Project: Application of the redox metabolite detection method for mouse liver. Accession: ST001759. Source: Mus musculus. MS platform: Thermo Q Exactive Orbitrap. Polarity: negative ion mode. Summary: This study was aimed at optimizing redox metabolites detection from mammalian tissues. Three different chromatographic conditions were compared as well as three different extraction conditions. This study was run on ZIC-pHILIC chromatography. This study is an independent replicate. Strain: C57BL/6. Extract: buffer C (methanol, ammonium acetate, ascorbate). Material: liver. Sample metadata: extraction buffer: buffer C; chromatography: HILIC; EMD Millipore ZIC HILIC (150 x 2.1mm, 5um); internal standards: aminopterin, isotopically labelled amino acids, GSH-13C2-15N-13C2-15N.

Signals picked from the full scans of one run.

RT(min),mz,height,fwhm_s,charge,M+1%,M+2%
14.65,121.029,2.9e5,6,-,-,-
14.78,115.076,3.1e5,23,-,-,-
14.80,121.030,2.9e5,11,-,-,-
14.85,89.024,4.9e5,9,-,-,-
14.96,121.030,2.7e5,6,-,-,-
15.01,135.971,4.3e5,11,-,-,-
15.06,121.030,2.9e5,6,-,-,-
15.13,135.971,3.6e5,9,-,-,-
15.13,115.076,2.8e5,8,-,-,-
15.16,90.971,2.6e5,272,-,-,-
15.18,156.943,2.6e5,226,-,-,-
15.33,121.030,2.7e5,17,-,-,-
15.36,115.076,3.0e5,18,-,-,-
15.38,135.971,4.2e5,29,-,-,-
15.41,121.030,2.7e5,8,-,-,-
15.61,115.076,3.1e5,9,-,-,-
15.66,172.958,3.3e5,201,-,-,-
15.75,286.060,6.6e5,3,-,-,-
15.75,346.056,2.3e5,3,-,-,-
15.76,89.024,4.8e5,15,-,-,-
15.86,175.025,1.8e7,11,1,7,1
15.86,135.971,6.2e5,42,-,-,-
15.86,115.004,5.3e5,12,-,-,-
15.86,351.057,4.2e5,4,1,18,-
15.86,195.051,3.2e5,6,-,-,-
15.86,115.076,3.2e5,20,-,-,-
15.86,286.060,3.0e5,4,-,-,-
15.86,197.987,3.0e5,14,-,-,-
15.86,191.020,2.5e5,6,-,-,-
15.86,124.007,2.1e5,11,-,-,-
15.99,351.057,2.4e5,3,-,-,-
16.01,91.022,7.4e5,60,-,-,-
16.11,121.029,2.5e5,6,-,-,-
16.14,89.024,4.9e5,15,-,-,-
16.21,121.030,3.0e5,6,-,-,-
16.46,175.025,1.0e7,11,1,7,1
16.46,89.024,4.5e5,8,-,-,-
16.46,135.971,4.0e5,26,-,-,-
16.46,115.004,3.0e5,12,-,-,-
16.46,351.057,2.2e5,3,-,-,-
16.46,100.986,2.0e5,125,-,-,-
16.64,121.030,2.7e5,6,-,-,-
16.77,89.024,4.6e5,14,-,-,-
16.94,135.971,4.1e5,18,-,-,-
16.94,100.986,2.0e5,101,-,-,-
16.99,89.024,4.4e5,12,-,-,-
16.99,115.076,3.1e5,24,-,-,-
16.99,121.030,2.9e5,20,-,-,-
17.09,175.025,4.7e6,6,1,6,-
17.12,121.030,2.8e5,11,-,-,-
17.27,91.022,7.0e5,29,-,-,-
17.29,115.076,2.7e5,26,-,-,-
17.34,175.025,2.1e6,6,1,8,-
17.34,116.929,3.9e5,38,-,-,-
17.34,135.971,3.2e5,17,-,-,-
17.39,89.024,4.3e5,6,-,-,-
17.47,175.025,2.6e6,6,1,7,-
17.47,89.024,3.9e5,5,-,-,-
17.47,135.971,3.3e5,12,-,-,-
17.49,91.022,6.8e5,20,1,3,-
17.49,116.929,3.6e5,11,-,-,-
17.52,94.993,2.9e5,127,-,-,-
17.57,175.025,1.7e6,6,1,6,-
17.65,156.943,2.4e5,100,-,-,-
17.72,116.929,3.7e5,14,-,-,-
17.77,175.025,2.8e6,6,1,6,-
17.80,91.022,6.6e5,17,-,-,-
17.95,175.025,1.3e7,6,1,6,-
17.95,394.966,4.7e5,3,1,15,-
17.95,135.971,4.6e5,21,-,-,-
17.95,115.004,4.1e5,6,-,-,-
17.95,115.076,2.7e5,20,-,-,-
17.95,191.020,2.3e5,6,-,-,-
18.00,194.906,4.8e5,106,-,-,-
18.00,116.929,3.9e5,30,-,-,-
18.07,91.022,6.8e5,44,-,-,-
18.10,175.025,9.2e5,6,-,-,-
18.10,115.076,2.8e5,14,-,-,-
18.10,250.948,1.9e5,196,-,-,-
18.15,121.030,2.7e5,12,-,-,-
18.25,94.993,3.3e5,35,-,-,-
18.37,115.076,2.7e5,9,-,-,-
18.42,175.025,1.3e6,8,1,6,-
18.42,135.971,3.1e5,21,-,-,-
18.45,94.993,3.0e5,8,-,-,-
18.50,115.076,2.6e5,6,-,-,-
18.63,115.076,2.6e5,8,-,-,-
18.65,94.993,3.1e5,9,-,-,-
18.65,100.986,2.1e5,26,-,-,-
18.75,115.076,2.3e5,6,-,-,-
18.78,100.986,2.4e5,12,-,-,-
18.83,91.022,6.6e5,23,-,-,-
18.85,94.993,3.4e5,36,-,-,-
19.13,100.986,3.6e5,15,-,-,-
19.25,91.022,6.3e5,11,1,3,4
19.25,89.024,4.0e5,30,-,-,-
19.25,115.076,2.9e5,81,-,-,-
19.30,394.965,2.1e5,5,-,-,-
19.33,175.025,2.0e6,6,1,7,-
19.33,100.986,9.5e5,11,-,-,-
19.36,122.968,4.6e5,15,-,-,-
19.41,94.993,3.3e5,24,-,-,-
19.46,175.025,4.1e6,6,-,-,-
19.46,197.987,8.1e5,6,-,-,-
19.46,394.965,4.7e5,3,-,-,-
19.46,135.971,4.2e5,14,-,-,-
19.46,153.997,2.4e5,6,-,-,-
19.58,175.025,3.3e6,6,-,-,-
19.58,197.987,8.3e5,6,-,-,-
19.58,394.966,4.4e5,3,1,15,-
19.58,153.997,2.5e5,6,-,-,-
19.61,140.978,9.5e5,38,-,-,-
19.68,228.932,1.7e6,44,-,-,-
19.68,162.960,1.4e6,41,-,-,-
19.68,347.886,6.7e5,36,-,-,-
19.68,612.799,5.5e5,36,1,11,-
19.68,506.832,4.3e5,38,-,-,-
19.68,312.914,4.0e5,41,-,-,-
19.68,718.764,3.5e5,30,1,11,-
19.68,546.824,3.2e5,38,-,-,-
19.68,121.030,2.8e5,63,-,-,-
19.68,268.924,2.4e5,44,-,-,-
19.68,632.795,2.4e5,27,-,-,-
19.68,685.779,2.3e5,26,-,-,-
19.68,559.816,1.9e5,27,-,-,-
19.71,100.986,2.1e6,24,-,-,-
19.71,122.968,1.0e6,23,1,1,-
19.71,91.022,7.1e5,23,-,-,-
19.71,184.968,4.2e5,38,-,-,-
19.71,89.024,4.1e5,50,-,-,-
19.73,400.868,1.6e6,38,1,6,-
19.73,334.896,1.1e6,42,1,4,3
19.73,440.861,5.7e5,41,-,-,-
19.73,367.882,5.7e5,36,1,6,-
19.76,824.729,4.6e5,32,-,-,-
19.76,930.694,2.6e5,32,-,-,-
19.76,144.976,2.0e5,47,-,-,-
19.78,188.939,8.9e5,44,1,3,-
19.78,294.904,7.2e5,44,-,-,-
19.78,206.950,6.3e5,41,-,-,-
19.78,665.780,2.4e5,29,-,-,-
19.78,738.760,2.0e5,24,-,-,-
19.98,94.993,3.1e5,21,-,-,-
20.01,94.981,1.3e6,53,-,-,-
20.01,116.929,2.1e5,45,-,-,-
20.03,416.842,3.0e5,11,1,7,5
20.03,350.870,2.8e5,12,-,-,-
20.05,310.878,2.9e5,11,1,4,-
20.06,244.906,4.4e5,11,1,4,7
20.06,432.816,2.1e5,9,1,8,14
20.08,204.913,5.6e5,15,1,3,-
20.08,72.970,2.8e5,6,-,-,-
20.08,366.844,2.0e5,10,-,-,-
20.11,326.852,2.6e5,11,1,4,16
20.16,260.880,3.3e5,15,-,-,-
20.19,94.993,2.9e5,9,-,-,-
20.19,342.826,2.3e5,14,-,-,-
20.26,91.022,6.5e5,47,-,-,-
20.29,121.029,2.4e5,18,-,-,-
20.31,95.986,2.6e5,14,-,-,-
20.34,358.800,2.6e5,49,-,-,-
20.51,94.993,2.9e5,11,-,-,-
20.51,139.976,2.2e5,30,-,-,-
20.56,160.949,1.1e6,44,-,-,-
20.56,154.916,3.5e5,38,-,-,-
20.59,116.960,3.9e6,42,-,-,-
20.59,72.970,1.0e6,42,-,-,-
20.59,198.905,3.6e5,35,-,-,-
20.59,238.859,3.0e5,36,1,3,7
20.59,118.958,3.0e5,42,-,-,-
20.61,236.861,1.3e6,38,-,-,-
20.61,292.828,4.3e5,36,-,-,-
20.63,374.774,3.0e5,34,-,-,-
20.64,95.986,3.4e5,26,-,-,-
20.74,94.981,1.2e6,12,-,-,-
20.74,91.022,5.9e5,17,-,-,-
